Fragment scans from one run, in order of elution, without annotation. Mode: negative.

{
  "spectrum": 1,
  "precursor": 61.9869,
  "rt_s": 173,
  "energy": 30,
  "mass": [61.9870],
  "RelativeIntensity": [100]
}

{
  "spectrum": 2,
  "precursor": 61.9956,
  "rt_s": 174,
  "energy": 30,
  "mass": [61.9870],
  "RelativeIntensity": [100]
}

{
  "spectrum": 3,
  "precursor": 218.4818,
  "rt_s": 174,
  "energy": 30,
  "mass": [59.0125, 62.8447, 65.0679, 75.5630, 102.6743, 102.7399, 109.7782, 148.1040, 150.7380, 156.7362],
  "RelativeIntensity": [88, 85, 93, 83, 86, 85, 87, 80, 91, 100]
}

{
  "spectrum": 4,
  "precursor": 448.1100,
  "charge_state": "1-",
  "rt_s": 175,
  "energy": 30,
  "mass": [61.9870],
  "RelativeIntensity": [100]
}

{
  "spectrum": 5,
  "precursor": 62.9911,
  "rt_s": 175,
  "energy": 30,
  "mass": [62.9841, 62.9908],
  "RelativeIntensity": [100, 29]
}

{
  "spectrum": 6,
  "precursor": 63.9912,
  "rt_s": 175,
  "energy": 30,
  "mass": [63.9913],
  "RelativeIntensity": [100]
}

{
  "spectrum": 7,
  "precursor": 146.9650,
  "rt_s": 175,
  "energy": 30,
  "mass": [61.9870],
  "RelativeIntensity": [100]
}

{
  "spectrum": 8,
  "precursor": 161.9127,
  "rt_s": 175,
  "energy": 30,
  "mass": [61.9870, 115.9196, 161.9128],
  "RelativeIntensity": [10, 100, 30]
}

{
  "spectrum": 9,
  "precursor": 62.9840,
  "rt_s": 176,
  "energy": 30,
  "mass": [62.9841, 62.9910],
  "RelativeIntensity": [100, 31]
}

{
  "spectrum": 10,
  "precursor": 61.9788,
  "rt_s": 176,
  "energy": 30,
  "mass": [61.9870],
  "RelativeIntensity": [100]
}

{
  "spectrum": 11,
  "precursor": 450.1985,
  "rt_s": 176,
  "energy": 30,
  "mass": [61.9870, 63.9913],
  "RelativeIntensity": [100, 8]
}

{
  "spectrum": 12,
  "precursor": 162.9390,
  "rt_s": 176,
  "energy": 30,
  "mass": [61.9870, 116.9197],
  "RelativeIntensity": [100, 8]
}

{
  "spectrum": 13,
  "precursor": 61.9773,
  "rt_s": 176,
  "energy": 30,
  "mass": [61.9870],
  "RelativeIntensity": [100]
}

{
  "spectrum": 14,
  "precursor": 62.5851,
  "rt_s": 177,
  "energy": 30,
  "mass": [61.9869, 62.9839, 62.9911],
  "RelativeIntensity": [100, 3, 1]
}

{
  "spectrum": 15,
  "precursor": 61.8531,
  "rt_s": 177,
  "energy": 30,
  "mass": [61.9870],
  "RelativeIntensity": [100]
}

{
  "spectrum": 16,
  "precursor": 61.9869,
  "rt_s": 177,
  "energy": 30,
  "mass": [61.9870],
  "RelativeIntensity": [100]
}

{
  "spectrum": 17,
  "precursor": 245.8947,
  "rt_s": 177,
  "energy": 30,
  "mass": [61.9870, 199.9012, 245.8948],
  "RelativeIntensity": [100, 44, 38]
}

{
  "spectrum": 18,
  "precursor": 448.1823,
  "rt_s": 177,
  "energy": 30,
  "mass": [61.9870],
  "RelativeIntensity": [100]
}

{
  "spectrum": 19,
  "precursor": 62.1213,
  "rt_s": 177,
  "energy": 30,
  "mass": [61.9870],
  "RelativeIntensity": [100]
}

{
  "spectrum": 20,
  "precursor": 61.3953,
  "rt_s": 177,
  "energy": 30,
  "mass": [61.3936, 61.3976, 61.4204, 61.8508, 61.8550],
  "RelativeIntensity": [100, 42, 15, 53, 69]
}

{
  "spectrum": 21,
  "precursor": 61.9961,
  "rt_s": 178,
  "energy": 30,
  "mass": [61.9870],
  "RelativeIntensity": [100]
}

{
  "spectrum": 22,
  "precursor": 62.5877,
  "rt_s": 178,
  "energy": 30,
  "mass": [61.9869, 62.9839, 62.9910],
  "RelativeIntensity": [100, 3, 1]
}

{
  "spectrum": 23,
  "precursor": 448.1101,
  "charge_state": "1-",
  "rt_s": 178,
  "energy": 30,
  "mass": [61.9870],
  "RelativeIntensity": [100]
}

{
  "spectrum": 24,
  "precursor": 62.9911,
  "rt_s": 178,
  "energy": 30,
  "mass": [62.9841, 62.9909],
  "RelativeIntensity": [100, 30]
}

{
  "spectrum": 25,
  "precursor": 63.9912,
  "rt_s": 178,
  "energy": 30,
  "mass": [63.9913],
  "RelativeIntensity": [100]
}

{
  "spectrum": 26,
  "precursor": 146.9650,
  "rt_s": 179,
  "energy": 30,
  "mass": [61.9870],
  "RelativeIntensity": [100]
}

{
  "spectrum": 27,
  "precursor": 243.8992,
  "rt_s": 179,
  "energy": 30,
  "mass": [61.9870, 197.9060, 243.8994],
  "RelativeIntensity": [100, 43, 44]
}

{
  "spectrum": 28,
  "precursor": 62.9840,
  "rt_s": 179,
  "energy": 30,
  "mass": [62.9841, 62.9909],
  "RelativeIntensity": [100, 30]
}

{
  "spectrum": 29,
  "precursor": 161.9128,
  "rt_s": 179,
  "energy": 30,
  "mass": [61.9871, 115.9196, 161.9128],
  "RelativeIntensity": [7, 100, 28]
}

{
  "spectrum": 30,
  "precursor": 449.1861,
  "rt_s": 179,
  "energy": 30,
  "mass": [61.9870],
  "RelativeIntensity": [100]
}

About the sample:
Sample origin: Arabidopsis thaliana
Mass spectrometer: Thermo Q Exactive HF hybrid Orbitrap
Preparation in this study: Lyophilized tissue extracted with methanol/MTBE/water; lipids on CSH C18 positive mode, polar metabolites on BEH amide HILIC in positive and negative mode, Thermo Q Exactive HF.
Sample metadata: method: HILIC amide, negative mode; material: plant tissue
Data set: Arabidopsis Nit1 knockout metabolomics
